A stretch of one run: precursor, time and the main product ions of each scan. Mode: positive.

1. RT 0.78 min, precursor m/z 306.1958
ions <- data.frame(masses = c(175.0718, 219.1343, 147.0761, 132.1020, 288.1541, 157.0603, 148.0791, 201.1224, 270.1442, 220.1399, 127.0544, 155.1170, 187.1460, 157.1293),
  heights = c(100, 81, 49, 44, 27, 20, 14, 14, 14, 14, 12, 11, 11, 10))

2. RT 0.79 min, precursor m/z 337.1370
ions <- data.frame(masses = c(128.0762, 249.1610, 272.1745, 278.3181, 319.6886, 295.1950, 110.0700, 185.0944, 246.1199, 335.1815, 299.1814, 192.1752, 157.0799, 248.0670),
  heights = c(100, 100, 97, 97, 93, 90, 87, 87, 83, 83, 80, 77, 73, 73))

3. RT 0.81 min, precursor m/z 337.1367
ions <- data.frame(masses = c(249.1631, 272.1674, 147.0622, 200.0633, 201.1136, 208.0641, 137.0596, 170.8816, 203.1376, 273.1773, 102.8758, 138.0628, 307.1264, 162.9699),
  heights = c(100, 98, 54, 52, 52, 50, 48, 48, 48, 48, 46, 46, 46, 44))

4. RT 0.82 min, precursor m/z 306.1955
ions <- data.frame(masses = c(175.0719, 147.0769, 219.1330, 132.1018, 288.1533, 129.0645, 157.0588, 220.1385, 201.1245, 102.0554, 176.0752, 229.1154, 183.1109, 148.0776),
  heights = c(100, 46, 41, 26, 13, 11, 10, 9, 8, 7, 5, 5, 5, 4))

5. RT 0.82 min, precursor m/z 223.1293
ions <- data.frame(masses = c(120.0815, 103.0536, 121.0835, 192.1099, 104.0571, 134.0971, 109.1083, 207.1358, 175.0839, 180.0223, 132.0991, 93.0681, 116.8486, 130.0617),
  heights = c(100, 19, 9, 8, 7, 5, 5, 5, 4, 4, 4, 4, 4, 4))

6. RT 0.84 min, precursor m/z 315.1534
ions <- data.frame(masses = c(149.0591, 105.0337, 203.1039, 150.0621, 183.1124, 201.1212, 244.0746, 163.0748, 250.0878, 307.6805, 141.0675, 198.0854, 260.1323, 250.0186),
  heights = c(100, 28, 20, 15, 10, 9, 8, 7, 7, 7, 6, 6, 6, 6))

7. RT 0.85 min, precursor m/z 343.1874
ions <- data.frame(masses = c(163.0749, 105.0349, 185.1655, 249.1642, 213.1604, 164.0784, 341.1964, 106.0324, 206.1126, 173.0947, 174.0043, 146.0656, 155.0525, 340.1599),
  heights = c(100, 36, 18, 13, 11, 10, 8, 8, 7, 7, 7, 7, 7, 7))

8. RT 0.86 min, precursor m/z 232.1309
ions <- data.frame(masses = c(188.1177, 94.0646, 189.1201, 95.0594, 108.0801, 171.0935, 188.0914, 107.0586, 120.0826, 96.0748, 105.0715, 109.0760, 214.0980, 132.0603),
  heights = c(100, 11, 10, 9, 3, 3, 3, 3, 3, 3, 3, 3, 2, 2))

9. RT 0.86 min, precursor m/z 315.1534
ions <- data.frame(masses = c(149.0601, 105.0326, 150.0607, 203.1007, 122.0991, 226.0405, 185.1052, 219.1319, 271.2712, 115.0822, 286.1072, 106.0485, 111.0254, 151.0639),
  heights = c(100, 36, 20, 11, 10, 8, 7, 7, 7, 7, 7, 6, 6, 6))

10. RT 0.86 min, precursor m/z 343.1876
ions <- data.frame(masses = c(163.0751, 105.0344, 164.0773, 336.1928, 213.1628, 157.0894, 308.1866, 106.0401, 271.0944, 205.1177, 272.1562, 218.0941, 266.0179, 309.0109),
  heights = c(100, 41, 13, 10, 9, 8, 7, 7, 7, 7, 7, 6, 6, 6))

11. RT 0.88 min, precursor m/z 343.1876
ions <- data.frame(masses = c(163.0754, 105.0338, 164.0783, 110.0700, 341.1914, 309.6649, 319.0207, 340.1858, 106.0387, 130.9863, 111.0924, 127.0723, 156.0643, 184.9781),
  heights = c(100, 47, 18, 10, 9, 8, 8, 8, 7, 7, 7, 7, 6, 6))

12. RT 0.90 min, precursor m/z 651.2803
ions <- data.frame(masses = c(337.1031, 338.1074, 306.1480, 340.1491, 336.1528, 175.0998, 648.5577, 533.2513, 544.2166, 167.0822, 195.1025, 261.1418, 312.1541, 434.1050),
  heights = c(100, 39, 10, 8, 8, 8, 8, 7, 7, 7, 7, 7, 7, 7))

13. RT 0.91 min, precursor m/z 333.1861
ions <- data.frame(masses = c(149.0593, 105.0331, 150.0628, 132.0795, 151.0629, 147.0718, 299.0993, 232.7348, 243.1344, 218.1411, 300.1555, 130.0681, 316.1295, 117.0551),
  heights = c(100, 23, 13, 6, 6, 6, 5, 5, 5, 4, 4, 4, 4, 4))

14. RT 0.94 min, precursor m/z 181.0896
ions <- data.frame(masses = c(97.9725, 138.0649, 108.0551, 129.1038, 148.0186, 136.1217, 137.0556, 163.0613, 137.0954, 159.0643, 95.9734, 122.0375, 122.0607, 147.0415),
  heights = c(100, 58, 56, 39, 38, 35, 32, 32, 31, 31, 29, 25, 25, 25))

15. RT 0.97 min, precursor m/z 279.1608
ions <- data.frame(masses = c(136.0751, 116.0709, 91.0550, 219.0500, 262.1096, 147.0422, 117.0693, 114.0517, 137.0809, 119.0479, 129.1043, 127.1126, 107.0516, 118.0653),
  heights = c(100, 65, 26, 18, 13, 13, 12, 11, 10, 9, 8, 7, 7, 7))

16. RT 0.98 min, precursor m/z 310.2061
ions <- data.frame(masses = c(95.0604, 237.1599, 129.1066, 165.0860, 133.0767, 235.1433, 175.1471, 209.0547, 264.1752, 267.2191, 268.0713, 128.1031, 143.1200, 195.0469),
  heights = c(100, 83, 75, 72, 69, 69, 67, 64, 64, 64, 64, 61, 61, 61))

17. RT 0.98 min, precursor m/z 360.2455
ions <- data.frame(masses = c(163.0748, 105.0333, 213.1599, 185.1654, 148.0669, 164.0798, 335.0271, 214.1247, 95.0620, 106.0357, 204.0568, 233.1110, 336.9332, 129.1043),
  heights = c(100, 27, 16, 14, 10, 10, 6, 6, 6, 6, 6, 6, 6, 5))

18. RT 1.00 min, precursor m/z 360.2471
ions <- data.frame(masses = c(163.0751, 105.0333, 185.1629, 213.1529, 164.0792, 247.1272, 148.0645, 343.0988, 189.0293, 106.0369, 317.0758, 326.1376, 151.0064, 165.0838),
  heights = c(100, 34, 29, 19, 9, 9, 8, 7, 6, 6, 6, 6, 5, 5))

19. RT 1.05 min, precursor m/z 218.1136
ions <- data.frame(masses = c(105.0327, 132.0712, 158.0718, 173.0927, 111.0420, 147.0814, 198.0490, 105.0572, 174.1019, 104.0508, 120.0817, 167.9828, 106.0336, 191.0796),
  heights = c(100, 100, 88, 88, 63, 63, 61, 59, 59, 56, 56, 56, 54, 54))

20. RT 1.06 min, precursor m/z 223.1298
ions <- data.frame(masses = c(120.0811, 166.0851, 177.1031, 121.0835, 91.0535, 167.0883, 103.0550, 206.0750, 138.9876, 139.0743, 184.0085, 161.0641, 149.0605, 178.1028),
  heights = c(100, 78, 24, 14, 13, 13, 9, 9, 9, 8, 8, 8, 8, 8))

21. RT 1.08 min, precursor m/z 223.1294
ions <- data.frame(masses = c(120.0805, 166.0862, 177.1016, 167.0921, 168.0911, 149.1066, 178.1050, 121.0837, 177.0706, 161.1322, 145.1035, 161.9434, 221.0315, 165.9711),
  heights = c(100, 93, 49, 13, 9, 8, 7, 6, 6, 6, 6, 6, 5, 5))

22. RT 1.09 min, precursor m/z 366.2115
ions <- data.frame(masses = c(243.0916, 223.1025, 221.1007, 344.1504, 244.1025, 304.0917, 348.1642, 249.0946, 117.0235, 148.0548, 127.0431, 135.0293, 133.0698, 199.9591),
  heights = c(100, 49, 44, 34, 33, 33, 33, 32, 29, 29, 28, 28, 27, 27))

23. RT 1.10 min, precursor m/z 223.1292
ions <- data.frame(masses = c(166.0865, 120.0803, 177.1004, 167.0904, 103.0547, 141.9551, 149.0667, 178.1078, 97.9666, 165.8404, 207.0299, 94.0701, 182.0689, 184.0381),
  heights = c(100, 72, 26, 22, 14, 8, 7, 6, 6, 5, 5, 5, 5, 4))

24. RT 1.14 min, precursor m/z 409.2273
ions <- data.frame(masses = c(188.0703, 205.0969, 146.0604, 118.0651, 206.1007, 189.0737, 144.0810, 159.0920, 130.0642, 132.0812, 147.0641, 143.0726, 117.0558, 170.0591),
  heights = c(100, 88, 45, 19, 14, 12, 11, 9, 9, 8, 7, 6, 4, 4))

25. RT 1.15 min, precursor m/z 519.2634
ions <- data.frame(masses = c(188.0706, 205.0976, 146.0595, 206.1008, 118.0660, 144.0807, 132.0808, 159.0903, 189.0737, 142.0647, 170.0591, 207.0986, 147.0625, 160.0959),
  heights = c(100, 92, 43, 19, 16, 12, 11, 8, 7, 5, 5, 5, 4, 4))

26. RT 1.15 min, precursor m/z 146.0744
ions <- data.frame(masses = c(118.0647, 144.0803, 117.0596, 119.0667, 115.0531, 91.0520, 143.0736, 105.0144, 130.0639, 103.0553, 90.8639, 116.0571, 142.9821, 92.0597),
  heights = c(100, 70, 23, 13, 7, 6, 5, 4, 4, 4, 4, 4, 4, 3))

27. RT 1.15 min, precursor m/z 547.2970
ions <- data.frame(masses = c(205.0974, 188.0702, 206.1024, 146.0589, 189.0724, 132.0820, 147.0628, 118.0655, 144.0808, 159.0908, 337.1028, 143.0727, 142.0686, 170.0598),
  heights = c(100, 81, 34, 33, 22, 12, 11, 10, 10, 7, 6, 5, 4, 4))

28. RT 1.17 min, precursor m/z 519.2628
ions <- data.frame(masses = c(188.0700, 205.0968, 146.0598, 189.0737, 144.0796, 206.0990, 132.0814, 159.0902, 147.0636, 118.0659, 170.0592, 142.0659, 143.0712, 115.0537),
  heights = c(100, 92, 54, 24, 22, 21, 11, 9, 8, 8, 5, 5, 4, 4))

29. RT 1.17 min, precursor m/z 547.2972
ions <- data.frame(masses = c(205.0974, 188.0699, 146.0599, 118.0653, 144.0806, 337.1063, 132.0802, 143.0704, 206.1006, 159.0937, 189.0737, 147.0650, 170.0624, 145.0827),
  heights = c(100, 78, 53, 13, 13, 13, 11, 9, 8, 8, 8, 8, 6, 6))

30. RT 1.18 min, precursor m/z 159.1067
ions <- data.frame(masses = c(132.0801, 117.0575, 130.0667, 115.0544, 116.0513, 131.0762, 142.0639, 133.0860, 153.9626, 157.0838, 97.9961, 113.0732, 143.0653, 89.0647),
  heights = c(100, 77, 58, 50, 36, 35, 27, 27, 19, 19, 17, 17, 16, 15))

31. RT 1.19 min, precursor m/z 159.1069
ions <- data.frame(masses = c(132.0804, 142.0618, 133.0836, 106.9919, 130.0693, 117.0561, 112.0353, 131.0704, 134.0847, 116.9754, 140.0303, 97.0662, 114.9670, 115.0557),
  heights = c(100, 55, 34, 31, 31, 28, 23, 19, 19, 18, 18, 18, 18, 18))

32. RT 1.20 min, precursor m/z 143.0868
ions <- data.frame(masses = c(140.9541, 141.1123, 117.0705, 118.0641, 129.0252, 101.0347, 123.0963, 125.0452, 127.1104, 141.0564, 128.0514, 129.0455, 141.0911, 116.0500),
  heights = c(100, 91, 87, 60, 60, 56, 56, 44, 44, 44, 42, 42, 42, 40))

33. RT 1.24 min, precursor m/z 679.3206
ions <- data.frame(masses = c(365.1355, 337.1046, 366.1412, 338.1125, 155.0252, 572.5690, 575.6657, 532.3879, 154.9386, 541.4827, 351.9958, 449.9010, 476.5808, 328.0290),
  heights = c(100, 73, 21, 13, 9, 9, 8, 8, 8, 8, 7, 7, 7, 7))

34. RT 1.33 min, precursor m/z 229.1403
ions <- data.frame(masses = c(183.1126, 118.0851, 116.0707, 227.1751, 149.0582, 209.1615, 138.0899, 184.1151, 155.1184, 185.1619, 212.1015, 126.9647, 134.0602, 163.9416),
  heights = c(100, 49, 27, 12, 12, 12, 11, 10, 8, 6, 6, 5, 5, 5))

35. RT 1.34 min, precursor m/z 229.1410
ions <- data.frame(masses = c(183.1131, 118.0862, 184.1153, 116.0701, 149.0594, 119.0902, 211.1087, 155.1180, 138.0927, 169.0178, 145.9253, 187.0036),
  heights = c(100, 37, 12, 9, 8, 5, 5, 4, 3, 3, 3, 2))

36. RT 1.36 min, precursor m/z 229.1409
ions <- data.frame(masses = c(183.1129, 118.0862, 184.1157, 116.0705, 138.0911, 211.1078, 155.1179, 105.0325, 227.1792, 109.0647),
  heights = c(100, 51, 19, 17, 6, 4, 3, 2, 2, 2))

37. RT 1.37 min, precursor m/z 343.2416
ions <- data.frame(masses = c(183.0988, 163.0753, 184.1043, 105.0347, 181.0857, 164.0772, 136.0757, 229.1180, 183.9762, 185.1028, 223.0670, 182.1093, 183.1318, 116.0704),
  heights = c(100, 46, 20, 15, 8, 7, 7, 6, 4, 4, 4, 4, 3, 3))

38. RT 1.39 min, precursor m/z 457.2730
ions <- data.frame(masses = c(229.1174, 183.1108, 230.1202, 229.1500, 118.0880, 455.1848, 299.1159, 119.0794, 233.0776, 182.0770, 314.1031, 138.0936, 351.1125, 210.0477),
  heights = c(100, 17, 14, 13, 8, 5, 5, 5, 5, 5, 5, 4, 4, 4))

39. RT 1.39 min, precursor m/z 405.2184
ions <- data.frame(masses = c(245.0709, 359.1750, 263.0804, 229.1160, 235.0853, 294.1457, 246.0772, 227.0653, 337.2216, 264.1079, 133.0859, 145.9286, 274.0981, 340.7800),
  heights = c(100, 28, 20, 19, 16, 14, 13, 12, 11, 10, 10, 10, 10, 10))

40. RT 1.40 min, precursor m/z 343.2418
ions <- data.frame(masses = c(183.0994, 163.0750, 105.0339, 184.1026, 164.0826, 309.1623, 185.0984, 193.0305, 199.0652),
  heights = c(100, 23, 13, 10, 4, 3, 2, 2, 2))

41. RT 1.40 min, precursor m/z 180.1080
ions <- data.frame(masses = c(171.0857, 143.1077, 91.0573, 145.9743, 100.0260, 129.0230, 141.0266, 144.1089, 151.0431, 159.9718, 139.9632, 162.0776, 141.9543, 163.1335),
  heights = c(100, 75, 15, 14, 14, 13, 13, 13, 13, 13, 12, 12, 11, 11))

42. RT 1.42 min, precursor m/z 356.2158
ions <- data.frame(masses = c(183.1011, 323.1606, 171.0063, 354.1593, 313.1208, 93.0413, 143.1004, 185.1079, 210.1083, 127.0073, 199.1755, 237.0803, 230.1274, 341.1068),
  heights = c(100, 83, 58, 58, 56, 50, 50, 50, 50, 48, 48, 48, 46, 46))

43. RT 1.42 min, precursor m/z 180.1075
ions <- data.frame(masses = c(171.0861, 143.1059, 125.0996, 124.0496, 141.9589, 162.0793, 118.0445, 109.0398, 164.0632, 127.0409, 146.0320, 116.9196, 122.0331, 121.1058),
  heights = c(100, 55, 30, 22, 22, 20, 19, 18, 18, 17, 17, 16, 15, 15))

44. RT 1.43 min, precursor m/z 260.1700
ions <- data.frame(masses = c(180.0898, 171.0838, 143.1060, 214.0287, 132.1016, 242.0244, 243.0267, 238.0917, 157.0695, 162.0802, 245.0733, 159.0919, 243.1406, 198.1114),
  heights = c(100, 86, 38, 32, 31, 31, 31, 28, 24, 24, 22, 21, 21, 20))

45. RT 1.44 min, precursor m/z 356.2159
ions <- data.frame(masses = c(110.0701, 105.0335, 295.1266, 310.1690, 183.1040, 332.6512, 139.0509, 163.0769, 245.1163, 296.1591, 184.0975, 333.1917, 160.9910, 190.0367),
  heights = c(100, 85, 72, 68, 66, 64, 57, 57, 55, 55, 53, 53, 51, 51))

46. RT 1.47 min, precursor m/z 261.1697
ions <- data.frame(masses = c(132.1014, 245.0902, 244.1184, 159.0894, 198.1131, 144.0809, 130.0490, 130.0627, 133.1042, 132.0807, 246.0921, 245.1213, 203.0791, 170.0614),
  heights = c(100, 46, 41, 33, 24, 22, 13, 12, 12, 10, 9, 8, 8, 7))

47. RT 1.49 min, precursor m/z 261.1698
ions <- data.frame(masses = c(132.1019, 245.0915, 198.1117, 130.0510, 244.1175, 159.0932, 144.0816, 199.1171, 132.0801, 167.0797, 117.0609, 170.0579, 213.0931, 163.0764),
  heights = c(100, 48, 43, 33, 32, 20, 15, 11, 11, 10, 9, 9, 8, 7))

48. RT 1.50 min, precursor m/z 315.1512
ions <- data.frame(masses = c(149.0597, 105.0329, 150.0608, 271.8183, 197.9762, 106.0403, 213.9676, 203.0525, 239.1420, 93.0430, 293.0296, 313.1967, 129.9597, 130.0639),
  heights = c(100, 23, 15, 7, 7, 7, 7, 6, 6, 5, 5, 5, 5, 5))

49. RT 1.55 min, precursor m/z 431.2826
ions <- data.frame(masses = c(429.2646, 429.7634, 425.2151, 302.1671, 390.2022, 423.2084, 370.1337, 260.0747, 272.1628, 421.2065, 429.0820, 215.0802, 317.1872, 342.1359),
  heights = c(100, 100, 64, 61, 61, 59, 57, 55, 55, 55, 55, 52, 52, 52))

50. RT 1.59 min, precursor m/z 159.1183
ions <- data.frame(masses = c(141.0912, 97.0653, 98.0710, 123.0815, 117.0391, 141.9529, 129.0478, 99.0804, 143.1034, 97.9725, 109.0377, 128.9485, 138.8212, 113.0668),
  heights = c(100, 75, 14, 11, 10, 10, 8, 8, 7, 7, 7, 7, 7, 6))

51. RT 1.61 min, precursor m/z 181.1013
ions <- data.frame(masses = c(97.9702, 165.0896, 144.9910, 155.0706, 97.0595, 119.0512, 141.9516, 157.0869, 121.9672, 123.0765, 164.9072, 135.9454, 147.0380, 159.0843),
  heights = c(100, 51, 43, 39, 36, 36, 36, 36, 34, 31, 31, 30, 30, 30))

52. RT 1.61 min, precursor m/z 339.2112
ions <- data.frame(masses = c(181.0836, 337.1046, 321.1118, 182.0867, 208.0936, 277.1234, 121.0396, 322.0998, 116.0354, 183.0986, 257.2541, 149.0581, 225.0312, 236.8293),
  heights = c(100, 97, 17, 13, 11, 10, 9, 8, 8, 7, 7, 6, 6, 6))

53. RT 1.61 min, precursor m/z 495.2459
ions <- data.frame(masses = c(337.1049, 338.1058, 416.1574, 329.2101, 203.1064, 248.0826, 491.5594, 155.1045, 303.1494, 332.2162, 336.9186, 406.0587, 414.2209, 485.2274),
  heights = c(100, 21, 7, 7, 7, 7, 7, 6, 6, 6, 6, 6, 6, 6))

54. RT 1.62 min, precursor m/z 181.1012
ions <- data.frame(masses = c(141.9596, 165.0885, 123.0844, 95.0504, 139.0719, 145.0340, 99.0480, 137.0943, 148.0475, 165.0527, 169.0126, 123.1029, 97.9695, 159.9733),
  heights = c(100, 98, 63, 51, 51, 51, 47, 45, 45, 43, 43, 41, 39, 39))

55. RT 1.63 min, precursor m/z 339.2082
ions <- data.frame(masses = c(337.1041, 181.0822, 321.1092, 183.1022, 182.0813, 336.9221, 108.0495, 197.0736, 251.1422, 294.1879, 106.0397, 120.0882, 249.1139, 161.9611),
  heights = c(100, 34, 16, 10, 6, 6, 6, 5, 5, 5, 5, 5, 5, 5))

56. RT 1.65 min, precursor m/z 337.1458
ions <- data.frame(masses = c(181.0843, 183.1005, 321.1060, 256.0861, 194.0899, 146.0655, 149.0604, 235.1086, 122.0462, 305.2751, 253.0331, 91.0554, 211.1007, 303.0973),
  heights = c(100, 48, 36, 35, 33, 31, 31, 31, 30, 30, 29, 27, 27, 27))

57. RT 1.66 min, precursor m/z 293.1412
ions <- data.frame(masses = c(182.0809, 247.1086, 136.0776, 248.1137, 165.0530, 120.0788, 137.0718, 125.0674, 185.0825, 249.1201, 212.1180, 263.1812, 123.0432, 218.0264),
  heights = c(100, 80, 34, 19, 14, 13, 12, 10, 10, 10, 10, 9, 9, 9))

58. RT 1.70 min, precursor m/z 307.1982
ions <- data.frame(masses = c(304.1721, 304.8418, 129.1016, 302.9111, 246.1742, 201.0712, 293.1146, 270.1458, 290.3536, 139.0555, 177.0653, 296.1590, 297.7351, 199.0650),
  heights = c(100, 28, 25, 17, 16, 16, 15, 14, 11, 10, 10, 10, 10, 9))

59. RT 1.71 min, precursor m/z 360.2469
ions <- data.frame(masses = c(163.0762, 105.0340, 203.1035, 164.0784, 227.1769, 156.0767, 231.0986, 268.1429, 294.1470, 106.0377, 132.1042, 187.0691, 280.0787, 342.1320),
  heights = c(100, 24, 10, 9, 7, 7, 7, 7, 7, 7, 7, 7, 7, 7))

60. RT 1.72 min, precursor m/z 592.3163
ions <- data.frame(masses = c(221.1026, 337.1064, 110.0696, 148.0597, 247.1276, 249.0965, 403.1711, 113.0718, 365.1299, 441.1829, 561.1135, 117.0714, 311.1326, 578.2510),
  heights = c(100, 54, 53, 35, 31, 28, 28, 26, 24, 24, 24, 23, 23, 23))

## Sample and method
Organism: Homo sapiens
MS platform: maXis
Sample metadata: material: skin swab
Project: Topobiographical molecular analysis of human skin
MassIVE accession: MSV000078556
